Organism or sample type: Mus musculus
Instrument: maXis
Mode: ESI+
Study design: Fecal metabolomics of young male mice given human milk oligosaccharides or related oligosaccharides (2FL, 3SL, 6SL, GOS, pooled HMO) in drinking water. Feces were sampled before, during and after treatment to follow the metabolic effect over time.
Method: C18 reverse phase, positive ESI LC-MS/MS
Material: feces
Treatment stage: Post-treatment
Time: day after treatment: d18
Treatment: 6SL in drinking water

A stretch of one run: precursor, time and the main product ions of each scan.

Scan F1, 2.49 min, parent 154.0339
79.022 (3), 89.039 (2), 89.052 (2), 90.040 (2), 91.084 (2), 101.038 (6), 102.047 (3), 103.986 (2), 110.039 (2), 112.076 (3), 116.048 (2), 117.057 (7), 118.064 (6), 119.050 (2), 119.869 (2), 120.024 (4), 123.134 (2), 127.943 (2), 128.049 (100), 129.031 (3), 129.052 (7), 130.064 (8), 132.044 (4), 134.054 (2), 140.042 (2), 144.052 (2), 145.052 (7), 146.060 (45)

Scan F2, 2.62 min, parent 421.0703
86.094 (22), 128.053 (18), 130.088 (25), 136.077 (28), 146.061 (19), 147.063 (22), 162.056 (18), 184.006 (25), 188.074 (18), 201.118 (19), 204.031 (24), 211.060 (19), 211.144 (18), 220.028 (23), 222.043 (46), 230.013 (100), 231.097 (18), 238.036 (22), 242.069 (20), 247.057 (27), 248.021 (96), 249.029 (21), 252.017 (21), 257.028 (29), 266.035 (100), 267.039 (19), 284.043 (34), 421.068 (21)

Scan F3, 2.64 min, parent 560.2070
129.100 (7), 201.055 (49), 202.056 (7), 221.029 (7), 248.025 (11), 251.151 (8), 256.059 (26), 258.103 (7), 265.088 (10), 277.082 (7), 291.062 (20), 296.102 (12), 297.112 (12), 298.108 (21), 307.098 (7), 309.114 (8), 320.096 (7), 323.091 (83), 324.095 (20), 368.111 (7), 394.165 (11), 422.158 (91), 423.161 (28), 439.185 (100), 440.189 (28), 440.249 (9), 441.199 (7), 480.271 (7)

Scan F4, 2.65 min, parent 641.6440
121.026 (16), 135.045 (19), 136.073 (24), 136.097 (19), 154.083 (22), 177.054 (100), 183.066 (17), 215.134 (18), 229.123 (23), 237.087 (18), 251.155 (22), 264.168 (16), 265.096 (18), 267.169 (64), 281.111 (21), 293.011 (17), 296.111 (22), 299.147 (18), 309.167 (38), 311.108 (18), 320.074 (16), 337.070 (16), 354.064 (26), 354.106 (19), 420.201 (21), 443.215 (44), 446.342 (16), 480.203 (25)

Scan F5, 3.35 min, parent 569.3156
91.055 (6), 110.072 (10), 112.113 (6), 116.068 (7), 119.085 (6), 120.078 (7), 129.103 (8), 136.072 (11), 165.055 (6), 171.146 (6), 177.053 (7), 183.119 (7), 211.139 (6), 213.125 (6), 213.158 (6), 226.079 (9), 229.155 (7), 233.079 (6), 245.140 (8), 267.125 (7), 270.113 (6), 297.174 (8), 309.136 (8), 311.151 (6), 371.172 (7), 392.142 (6), 392.216 (7), 569.314 (100)

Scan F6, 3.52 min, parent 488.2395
108.044 (15), 120.046 (3), 120.080 (5), 122.059 (18), 124.040 (5), 126.053 (12), 138.055 (26), 139.061 (5), 145.060 (4), 148.039 (5), 166.050 (100), 166.084 (6), 167.054 (6), 170.117 (8), 180.104 (4), 197.125 (3), 206.117 (4), 233.130 (3), 243.086 (5), 244.095 (6), 251.142 (6), 268.128 (3), 277.155 (3), 295.165 (13), 296.163 (3), 341.170 (4), 352.204 (3), 488.241 (21)

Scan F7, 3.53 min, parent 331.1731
84.046 (3), 91.052 (3), 93.071 (3), 107.045 (4), 111.087 (3), 120.088 (4), 134.096 (4), 135.104 (3), 146.056 (4), 155.124 (3), 161.062 (3), 184.035 (3), 201.107 (3), 228.046 (3), 239.095 (3), 239.114 (3), 240.072 (4), 247.073 (3), 248.078 (3), 253.189 (3), 258.087 (3), 259.151 (100), 260.154 (22), 260.190 (4), 271.091 (3), 273.170 (3), 329.193 (3), 331.172 (70)

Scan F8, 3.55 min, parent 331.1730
82.066 (3), 86.098 (3), 91.056 (3), 107.051 (7), 117.070 (3), 141.067 (3), 147.047 (3), 155.040 (3), 175.072 (4), 183.115 (4), 187.145 (3), 201.107 (3), 209.065 (3), 213.125 (5), 227.059 (4), 229.089 (3), 240.066 (3), 241.194 (3), 243.087 (4), 245.070 (8), 259.151 (100), 260.155 (16), 263.086 (4), 265.088 (3), 269.190 (4), 273.169 (3), 295.068 (3), 331.172 (67)

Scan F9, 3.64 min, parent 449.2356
116.069 (7), 125.094 (8), 133.062 (6), 136.078 (7), 137.089 (6), 152.037 (6), 159.092 (8), 166.086 (6), 173.131 (10), 200.084 (6), 201.129 (6), 205.135 (5), 209.098 (8), 211.092 (6), 237.152 (5), 241.102 (6), 247.107 (6), 249.110 (6), 267.120 (7), 281.132 (7), 321.190 (6), 341.237 (6), 377.214 (100), 378.220 (22), 433.258 (6), 447.224 (7), 447.285 (8), 449.236 (91)

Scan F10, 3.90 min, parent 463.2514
86.098 (3), 98.061 (3), 104.052 (4), 105.060 (3), 116.070 (3), 122.093 (3), 133.031 (3), 146.085 (3), 150.057 (5), 153.104 (3), 156.078 (3), 168.104 (3), 191.118 (3), 192.106 (3), 221.120 (3), 239.182 (4), 275.147 (4), 306.112 (3), 320.140 (3), 333.192 (4), 391.230 (100), 392.234 (18), 393.236 (5), 394.245 (4), 460.276 (4), 461.298 (22), 461.357 (3), 463.250 (96)

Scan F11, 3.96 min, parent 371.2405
105.068 (25), 121.097 (15), 130.084 (16), 145.100 (19), 146.063 (14), 147.042 (16), 158.109 (18), 167.107 (18), 168.091 (16), 177.096 (16), 188.106 (16), 190.088 (15), 198.093 (19), 223.075 (16), 227.141 (15), 233.059 (16), 235.131 (16), 259.035 (17), 276.040 (30), 279.064 (27), 288.044 (15), 297.985 (15), 319.060 (37), 323.089 (37), 351.081 (15), 351.213 (15), 369.225 (100), 371.239 (67)

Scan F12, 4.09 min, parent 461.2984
105.034 (6), 117.032 (7), 120.080 (7), 137.061 (6), 140.070 (19), 145.028 (36), 153.100 (6), 156.102 (9), 177.055 (100), 178.058 (13), 181.096 (6), 184.014 (8), 186.062 (6), 199.144 (9), 248.127 (28), 249.081 (10), 265.158 (8), 287.136 (19), 303.189 (12), 321.107 (9), 324.097 (7), 337.109 (15), 372.150 (7), 447.152 (14), 448.160 (28), 449.151 (7), 459.287 (8), 461.298 (65)

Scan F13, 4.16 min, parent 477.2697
120.080 (3), 122.026 (3), 123.115 (3), 131.086 (3), 147.117 (4), 151.074 (3), 180.102 (3), 184.074 (3), 244.064 (3), 271.120 (4), 273.100 (4), 279.236 (3), 289.161 (3), 333.176 (5), 334.176 (4), 347.203 (3), 351.185 (10), 352.191 (7), 369.197 (7), 387.076 (3), 387.203 (3), 405.247 (95), 406.251 (26), 407.255 (5), 451.174 (4), 453.167 (3), 475.266 (4), 477.269 (100)

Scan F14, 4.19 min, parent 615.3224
146.056 (3), 177.060 (3), 190.086 (7), 202.086 (18), 281.163 (4), 313.156 (13), 315.171 (5), 321.163 (6), 322.168 (4), 325.156 (13), 326.156 (4), 327.172 (5), 328.191 (4), 365.151 (41), 366.158 (20), 367.162 (14), 369.068 (4), 446.245 (4), 483.366 (6), 490.237 (22), 491.243 (18), 492.251 (10), 493.254 (4), 519.387 (5), 520.390 (3), 612.312 (88), 613.313 (100), 615.322 (42)

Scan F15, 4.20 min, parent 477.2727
107.091 (4), 121.066 (4), 125.099 (4), 126.093 (4), 137.062 (4), 148.077 (4), 159.086 (4), 159.122 (4), 161.136 (4), 183.095 (4), 188.154 (4), 189.166 (5), 197.089 (4), 199.153 (4), 235.111 (4), 324.150 (4), 333.177 (4), 334.181 (4), 351.185 (10), 352.192 (6), 369.068 (5), 399.124 (4), 405.250 (100), 406.255 (24), 407.257 (4), 459.298 (6), 475.285 (19), 477.274 (89)

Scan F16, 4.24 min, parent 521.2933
107.085 (3), 120.083 (3), 123.078 (3), 147.079 (3), 149.061 (4), 171.120 (4), 177.054 (2), 179.109 (3), 187.143 (3), 243.086 (13), 244.089 (3), 245.150 (3), 251.151 (3), 275.199 (3), 295.227 (3), 297.114 (2), 327.198 (3), 333.186 (3), 378.153 (17), 379.154 (4), 389.197 (3), 391.226 (4), 449.271 (68), 450.274 (22), 451.279 (5), 505.291 (3), 519.312 (5), 521.293 (100)

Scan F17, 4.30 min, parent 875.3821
129.104 (6), 136.073 (5), 137.059 (10), 177.054 (6), 179.066 (5), 301.114 (6), 323.088 (5), 351.228 (6), 357.082 (5), 383.192 (5), 385.121 (5), 387.208 (6), 393.178 (5), 402.139 (4), 447.268 (6), 449.156 (4), 461.184 (8), 533.224 (4), 545.342 (6), 563.321 (5), 580.305 (5), 595.272 (5), 628.205 (4), 685.026 (4), 699.919 (5), 718.351 (5), 873.366 (19), 875.379 (100)

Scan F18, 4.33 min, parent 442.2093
95.049 (10), 121.064 (10), 130.085 (10), 137.060 (100), 145.025 (9), 147.116 (10), 157.099 (12), 177.053 (18), 179.068 (12), 180.104 (9), 201.057 (25), 209.081 (10), 225.168 (9), 250.144 (66), 251.144 (10), 267.169 (12), 272.132 (9), 291.065 (12), 291.135 (12), 295.097 (11), 315.170 (13), 323.089 (57), 324.093 (22), 369.234 (9), 422.168 (18), 439.184 (27), 440.189 (11), 440.257 (17)

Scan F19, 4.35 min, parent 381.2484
103.071 (39), 117.072 (40), 119.087 (41), 120.085 (34), 131.072 (41), 135.118 (36), 137.133 (48), 141.073 (53), 145.099 (53), 146.101 (44), 157.103 (62), 177.071 (31), 180.100 (33), 183.118 (35), 185.095 (61), 185.131 (50), 187.152 (34), 205.130 (37), 213.129 (100), 231.139 (51), 232.141 (68), 253.077 (40), 287.166 (41), 300.037 (36), 307.192 (31), 311.186 (34), 379.205 (38), 379.242 (55)

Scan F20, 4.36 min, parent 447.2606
109.101 (5), 110.070 (3), 130.067 (2), 134.028 (3), 136.061 (2), 140.107 (3), 145.025 (3), 145.102 (3), 151.109 (2), 159.116 (2), 177.053 (4), 177.129 (2), 185.134 (2), 191.109 (2), 247.081 (2), 253.192 (3), 269.187 (3), 293.212 (3), 314.204 (2), 375.235 (100), 376.238 (24), 377.241 (5), 395.294 (3), 413.297 (2), 445.256 (4), 447.257 (73)

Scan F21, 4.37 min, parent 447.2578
124.077 (3), 159.117 (3), 173.133 (2), 247.089 (3), 271.207 (2), 317.195 (3), 351.179 (2), 375.236 (100), 376.239 (18), 445.258 (3), 447.257 (85)

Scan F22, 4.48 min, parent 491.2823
95.085 (4), 157.103 (7), 159.077 (5), 173.130 (4), 175.148 (4), 180.101 (9), 199.113 (4), 214.170 (4), 236.150 (4), 256.173 (5), 336.237 (7), 349.168 (6), 351.184 (5), 353.245 (10), 354.248 (12), 356.265 (4), 367.128 (21), 368.135 (10), 369.193 (11), 371.256 (14), 372.260 (33), 373.262 (5), 411.223 (4), 419.261 (70), 420.263 (19), 433.280 (6), 489.314 (6), 491.281 (100)

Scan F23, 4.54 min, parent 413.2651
91.058 (6), 93.066 (6), 95.086 (10), 107.048 (13), 120.079 (7), 121.102 (11), 123.079 (6), 137.071 (10), 149.094 (6), 149.134 (6), 157.099 (12), 158.111 (7), 159.117 (7), 168.105 (11), 171.112 (6), 205.134 (7), 209.141 (8), 211.149 (6), 219.147 (10), 221.144 (7), 236.069 (9), 243.171 (8), 251.171 (6), 356.272 (6), 379.282 (6), 411.236 (11), 411.290 (8), 413.265 (100)

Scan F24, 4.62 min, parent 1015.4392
355.261 (10), 373.273 (12), 397.312 (4), 413.265 (19), 414.269 (7), 415.322 (6), 429.236 (12), 430.238 (3), 447.240 (4), 509.189 (3), 527.198 (100), 528.200 (28), 529.203 (12), 533.217 (3), 543.197 (3), 545.209 (23), 546.209 (9), 547.206 (4), 647.141 (4), 664.346 (3), 673.348 (5), 674.353 (3), 819.506 (11), 820.508 (9), 917.473 (45), 918.478 (18), 919.477 (7), 920.470 (3)

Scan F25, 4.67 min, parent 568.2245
355.263 (17), 356.266 (5), 393.210 (32), 394.212 (9), 411.219 (73), 412.225 (20), 429.230 (64), 430.234 (18), 431.237 (5), 445.225 (4), 447.241 (49), 448.244 (15), 449.247 (5), 465.250 (11), 466.256 (6), 469.289 (6), 487.301 (4), 491.178 (17), 509.188 (36), 510.193 (12), 511.193 (5), 527.198 (100), 528.200 (29), 529.198 (11), 545.208 (38), 546.211 (10), 547.205 (6), 565.367 (5)

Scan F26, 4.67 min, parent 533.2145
110.106 (3), 117.069 (3), 125.095 (3), 137.134 (3), 142.938 (100), 144.937 (4), 146.098 (3), 159.113 (3), 160.949 (4), 171.113 (3), 187.146 (5), 267.168 (5), 275.173 (3), 355.262 (7), 397.236 (3), 397.313 (3), 413.264 (11), 414.270 (7), 415.245 (5), 415.318 (5), 417.241 (5), 435.253 (5), 448.251 (3), 483.261 (3), 530.354 (3), 531.318 (10), 531.358 (4), 533.213 (21)

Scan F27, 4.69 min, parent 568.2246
355.263 (15), 373.270 (5), 393.209 (32), 394.213 (11), 409.204 (5), 411.221 (93), 412.224 (31), 427.210 (6), 429.230 (96), 430.234 (23), 431.240 (5), 445.225 (5), 447.240 (59), 448.245 (19), 449.244 (6), 465.251 (17), 466.254 (7), 469.294 (6), 487.308 (5), 491.177 (20), 492.179 (7), 509.187 (50), 510.190 (14), 527.197 (100), 528.200 (35), 529.199 (14), 545.208 (37), 546.211 (15)

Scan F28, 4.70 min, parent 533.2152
107.085 (4), 137.059 (4), 142.939 (100), 144.935 (8), 147.118 (4), 154.120 (3), 160.949 (5), 162.059 (4), 177.055 (5), 210.148 (5), 212.129 (7), 213.165 (4), 228.160 (9), 241.199 (4), 259.167 (3), 297.213 (5), 341.243 (13), 342.244 (4), 355.263 (6), 396.247 (3), 413.265 (18), 414.270 (7), 415.242 (5), 415.321 (5), 417.236 (4), 513.311 (4), 531.348 (8), 533.216 (20)

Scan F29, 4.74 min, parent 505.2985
109.100 (2), 120.082 (2), 121.101 (2), 125.094 (2), 149.098 (3), 159.116 (4), 161.132 (2), 189.167 (2), 201.095 (2), 213.162 (2), 227.183 (2), 241.196 (3), 261.192 (2), 299.201 (2), 317.197 (2), 345.178 (2), 351.185 (2), 355.262 (12), 356.263 (3), 373.276 (3), 411.251 (5), 429.227 (2), 433.277 (66), 434.280 (18), 435.286 (5), 486.291 (2), 503.306 (3), 505.297 (100)

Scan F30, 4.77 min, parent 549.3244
113.094 (2), 116.070 (2), 119.084 (2), 122.101 (2), 149.133 (2), 159.118 (2), 173.132 (2), 184.075 (2), 213.124 (2), 245.149 (2), 267.168 (2), 297.213 (2), 343.173 (2), 353.242 (2), 355.260 (5), 356.265 (3), 395.243 (2), 413.256 (3), 413.308 (2), 475.201 (2), 477.304 (50), 478.307 (17), 479.311 (3), 529.346 (2), 533.341 (3), 534.318 (2), 547.360 (9), 549.325 (100)

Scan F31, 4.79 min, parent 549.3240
98.062 (2), 119.086 (2), 123.084 (3), 158.912 (3), 177.057 (2), 184.074 (2), 353.244 (2), 355.261 (6), 356.269 (2), 357.182 (2), 377.230 (2), 411.229 (2), 413.296 (2), 419.260 (3), 435.192 (2), 453.294 (2), 455.314 (2), 475.208 (2), 477.303 (49), 478.305 (10), 479.313 (3), 491.325 (2), 528.207 (2), 529.340 (3), 531.358 (2), 546.343 (3), 547.359 (15), 549.324 (100)

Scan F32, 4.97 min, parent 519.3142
144.083 (2), 197.110 (2), 215.118 (2), 227.153 (2), 328.199 (3), 356.196 (2), 447.293 (80), 448.296 (18), 449.297 (4), 519.314 (100)

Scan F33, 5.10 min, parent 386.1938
95.085 (18), 105.070 (19), 107.085 (15), 119.087 (16), 121.101 (12), 131.084 (22), 133.100 (11), 135.080 (10), 145.106 (11), 149.098 (11), 149.130 (11), 157.102 (15), 159.117 (26), 161.132 (20), 173.097 (17), 175.110 (10), 177.126 (12), 197.130 (12), 199.147 (11), 201.166 (10), 271.169 (11), 301.218 (10), 302.213 (11), 323.244 (11), 350.302 (10), 353.246 (12), 369.238 (17), 386.194 (100)

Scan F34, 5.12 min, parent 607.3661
166.083 (3), 167.103 (3), 168.102 (6), 247.166 (3), 282.176 (3), 289.153 (11), 290.155 (3), 413.265 (17), 414.269 (5), 431.274 (4), 447.233 (3), 451.254 (3), 467.257 (4), 469.260 (7), 470.261 (4), 471.279 (3), 486.259 (3), 487.272 (27), 488.275 (6), 505.294 (4), 535.345 (29), 536.349 (7), 549.362 (4), 567.229 (7), 585.245 (7), 586.249 (3), 604.372 (3), 607.365 (100)

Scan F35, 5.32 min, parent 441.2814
105.069 (4), 109.101 (3), 119.087 (5), 133.101 (4), 147.116 (7), 149.093 (8), 159.082 (5), 169.048 (4), 177.161 (4), 197.132 (4), 213.165 (4), 229.051 (4), 249.163 (4), 255.156 (4), 315.165 (4), 317.177 (19), 319.214 (4), 335.187 (31), 336.192 (7), 337.197 (7), 339.183 (4), 353.199 (17), 354.199 (6), 355.268 (4), 386.235 (4), 439.265 (6), 439.300 (6), 441.280 (100)

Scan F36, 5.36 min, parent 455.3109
107.083 (22), 119.084 (43), 121.099 (34), 137.094 (22), 143.085 (26), 147.116 (29), 149.096 (39), 157.099 (29), 159.117 (27), 161.131 (27), 171.114 (25), 173.131 (40), 175.148 (28), 185.133 (34), 187.148 (26), 199.145 (23), 215.183 (25), 229.190 (25), 251.178 (22), 253.110 (23), 254.212 (22), 265.207 (24), 317.177 (27), 335.193 (45), 353.203 (25), 453.241 (24), 453.270 (26), 455.313 (100)

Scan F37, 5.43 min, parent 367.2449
81.035 (8), 91.055 (6), 110.018 (4), 119.087 (5), 121.102 (4), 133.101 (7), 145.103 (4), 159.115 (8), 161.067 (4), 162.992 (4), 193.951 (4), 201.025 (4), 225.092 (5), 230.941 (4), 233.148 (4), 257.051 (5), 261.095 (4), 265.118 (5), 265.232 (5), 293.117 (7), 293.829 (4), 334.308 (10), 337.201 (5), 349.322 (4), 358.142 (4), 365.232 (10), 365.266 (5), 367.244 (100)

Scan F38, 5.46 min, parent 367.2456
107.088 (5), 121.099 (8), 122.058 (5), 123.121 (5), 135.116 (5), 137.095 (5), 145.102 (13), 150.067 (5), 160.095 (6), 185.132 (5), 194.941 (5), 210.093 (5), 214.138 (6), 227.142 (5), 229.906 (5), 241.077 (9), 241.145 (6), 245.075 (5), 245.118 (8), 265.112 (6), 277.205 (5), 282.080 (5), 282.104 (5), 291.107 (5), 334.315 (9), 348.168 (5), 365.259 (12), 367.244 (100)

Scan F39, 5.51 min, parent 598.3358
146.060 (13), 147.063 (2), 162.055 (100), 163.058 (11), 190.050 (43), 191.053 (6), 208.061 (41), 209.064 (4), 337.250 (3), 355.263 (7), 356.265 (2), 457.255 (5), 458.258 (2)

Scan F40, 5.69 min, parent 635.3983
246.035 (2), 325.234 (1), 371.237 (1), 505.333 (1), 563.376 (29), 564.380 (10), 565.383 (2), 633.388 (1), 635.398 (100)

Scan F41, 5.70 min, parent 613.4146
103.074 (25), 116.069 (11), 117.092 (20), 131.069 (100), 132.075 (16), 151.072 (9), 162.055 (51), 163.060 (12), 171.117 (11), 175.135 (13), 183.116 (10), 189.110 (9), 192.107 (10), 206.047 (21), 221.112 (9), 292.904 (9), 337.230 (19), 355.266 (10), 369.272 (10), 415.282 (10), 465.269 (9), 479.281 (10), 509.277 (9), 510.281 (11), 574.224 (10), 610.383 (9), 611.324 (9), 611.385 (13)

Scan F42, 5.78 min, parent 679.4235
109.101 (4), 124.089 (4), 245.966 (3), 291.193 (4), 294.908 (3), 299.137 (4), 323.151 (3), 325.216 (4), 335.213 (5), 337.237 (8), 338.236 (6), 355.265 (4), 365.229 (15), 366.228 (5), 367.246 (11), 411.249 (7), 437.229 (4), 445.220 (4), 459.149 (3), 465.297 (3), 489.311 (4), 520.182 (3), 531.185 (3), 621.407 (4), 622.427 (4), 677.327 (4), 677.375 (4), 679.423 (100)

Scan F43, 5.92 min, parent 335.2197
96.043 (17), 97.099 (17), 107.083 (16), 121.101 (14), 122.025 (16), 128.049 (15), 128.071 (15), 145.098 (15), 151.074 (38), 156.096 (19), 161.065 (20), 167.041 (20), 173.132 (13), 176.078 (13), 177.063 (13), 184.045 (13), 191.105 (20), 195.135 (13), 196.025 (15), 197.042 (13), 198.065 (17), 222.148 (13), 227.174 (23), 268.112 (13), 268.160 (13), 294.237 (15), 317.197 (20), 335.218 (100)

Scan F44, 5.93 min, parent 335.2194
95.083 (18), 97.105 (13), 97.995 (14), 98.973 (12), 105.069 (13), 105.083 (12), 121.102 (14), 133.098 (17), 145.100 (21), 149.095 (12), 151.076 (100), 152.081 (29), 156.086 (12), 161.020 (14), 163.072 (12), 173.097 (16), 177.062 (12), 180.134 (12), 182.001 (12), 185.150 (17), 186.904 (12), 191.107 (32), 199.172 (13), 212.043 (12), 225.124 (13), 274.161 (13), 275.143 (12), 335.221 (63)

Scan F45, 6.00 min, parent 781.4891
85.911 (3), 135.123 (4), 162.134 (3), 188.075 (4), 237.144 (3), 260.873 (3), 321.260 (3), 335.216 (6), 336.220 (3), 353.141 (3), 355.272 (3), 357.280 (4), 363.213 (4), 367.245 (5), 376.220 (3), 413.253 (3), 433.226 (3), 437.193 (5), 445.229 (3), 445.304 (4), 471.297 (4), 513.268 (5), 522.733 (3), 525.291 (3), 627.378 (3), 674.504 (3), 779.466 (5), 781.491 (100)

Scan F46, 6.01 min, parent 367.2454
93.076 (11), 95.086 (11), 107.087 (12), 109.070 (12), 109.099 (14), 131.079 (14), 135.119 (11), 145.099 (15), 157.098 (13), 159.115 (11), 165.050 (11), 184.124 (11), 187.144 (11), 191.072 (12), 200.101 (13), 221.035 (11), 222.006 (12), 241.072 (17), 246.011 (16), 264.018 (16), 269.105 (14), 282.027 (20), 288.203 (11), 299.035 (12), 349.238 (18), 350.297 (11), 365.228 (22), 367.245 (100)

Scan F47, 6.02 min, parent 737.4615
91.057 (4), 123.114 (4), 143.084 (4), 163.112 (5), 277.217 (10), 279.232 (5), 291.240 (3), 297.069 (3), 309.240 (7), 335.220 (5), 343.191 (5), 345.205 (4), 345.365 (4), 357.274 (6), 361.245 (3), 369.198 (3), 392.746 (3), 415.279 (5), 428.186 (4), 437.190 (5), 565.209 (3), 665.451 (7), 679.453 (4), 690.411 (3), 734.388 (4), 735.412 (5), 735.455 (8), 737.464 (100)

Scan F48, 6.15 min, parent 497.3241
107.085 (5), 119.088 (4), 121.100 (4), 126.099 (4), 135.114 (4), 143.086 (4), 145.096 (4), 149.095 (6), 173.133 (4), 184.074 (9), 185.078 (4), 203.181 (4), 209.081 (4), 327.196 (4), 357.278 (4), 367.211 (7), 368.216 (4), 413.255 (4), 414.246 (6), 431.245 (10), 437.257 (4), 449.257 (4), 467.268 (5), 479.308 (11), 480.319 (4), 494.324 (4), 495.302 (8), 497.324 (100)

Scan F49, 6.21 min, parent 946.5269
116.071 (29), 192.065 (29), 229.155 (41), 243.151 (24), 263.138 (76), 271.147 (22), 287.173 (27), 299.144 (25), 315.170 (100), 384.231 (22), 412.223 (53), 428.256 (67), 429.252 (25), 438.232 (24), 456.245 (49), 462.239 (75), 497.310 (42), 525.304 (30), 541.338 (56), 569.334 (25), 570.336 (21), 575.316 (21), 577.300 (56), 578.303 (26), 604.319 (27), 716.400 (22), 717.409 (31), 831.466 (28)

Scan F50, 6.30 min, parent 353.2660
79.059 (15), 81.069 (15), 93.070 (12), 97.969 (11), 100.090 (12), 101.043 (11), 107.086 (12), 109.103 (11), 119.089 (22), 121.097 (11), 131.081 (17), 135.116 (11), 149.130 (13), 159.114 (16), 161.134 (13), 171.113 (17), 183.089 (11), 184.091 (11), 187.148 (16), 189.167 (13), 194.112 (11), 199.144 (14), 231.074 (15), 247.166 (19), 259.126 (15), 285.218 (11), 351.247 (25), 353.267 (100)

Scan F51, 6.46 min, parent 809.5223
104.112 (2), 116.074 (2), 151.112 (3), 191.075 (1), 211.144 (1), 214.121 (2), 277.211 (2), 305.217 (1), 325.306 (1), 329.218 (2), 347.211 (2), 403.076 (2), 428.065 (1), 451.201 (1), 509.775 (2), 511.185 (1), 519.285 (1), 522.833 (1), 523.520 (2), 594.150 (1), 728.660 (1), 737.185 (1), 737.502 (8), 738.506 (6), 739.511 (1), 794.528 (2), 806.795 (1), 809.521 (100)
